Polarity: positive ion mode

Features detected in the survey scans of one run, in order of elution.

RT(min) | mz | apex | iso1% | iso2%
12.72 | 114.075 | 9.2e0 | - | -
12.72 | 109.014 | 4.1e0 | - | -
12.73 | 145.956 | 2.9e1 | - | -
12.73 | 109.969 | 9.1e0 | - | -
12.73 | 167.981 | 6.1e0 | - | -
12.74 | 473.354 | 8.4e1 | - | -
12.74 | 182.967 | 7.3e1 | - | -
12.74 | 115.966 | 3.5e1 | - | -
12.74 | 243.891 | 2.7e1 | - | -
12.74 | 702.527 | 6.1e0 | - | -
12.74 | 131.945 | 3.0e0 | - | -
12.74 | 125.977 | 2.1e1 | - | -
12.74 | 529.251 | 1.9e1 | - | -
12.74 | 110.521 | 1.1e1 | - | -
12.74 | 127.971 | 9.1e0 | - | -
12.74 | 224.989 | 6.3e0 | - | -
12.74 | 249.899 | 5.1e0 | - | -
12.75 | 154.979 | 4.9e1 | - | -
12.75 | 117.961 | 1.6e1 | - | -
12.76 | 241.886 | 3.2e1 | - | -
12.76 | 139.021 | 1.2e1 | - | -
12.76 | 161.968 | 6.1e0 | - | -
12.77 | 141.971 | 9.3e1 | - | -
12.77 | 622.705 | 3.0e0 | - | -
12.78 | 430.326 | 3.0e1 | - | -
12.78 | 370.836 | 3.0e0 | - | -
12.79 | 199.997 | 3.0e0 | - | -
12.80 | 184.988 | 5.8e1 | - | -
12.80 | 165.991 | 3.3e1 | - | -
12.80 | 126.973 | 9.7e0 | - | -
12.80 | 112.277 | 4.4e0 | - | -
12.81 | 100.509 | 5.8e1 | - | -
12.81 | 386.289 | 3.0e1 | - | -
12.82 | 112.521 | 3.5e1 | - | -
12.82 | 195.996 | 2.6e1 | - | -
12.82 | 101.012 | 1.2e1 | - | -
12.82 | 159.965 | 8.1e0 | - | -
12.83 | 108.959 | 1.6e1 | - | -
12.83 | 138.970 | 1.1e1 | - | -
12.83 | 370.325 | 5.1e0 | - | -
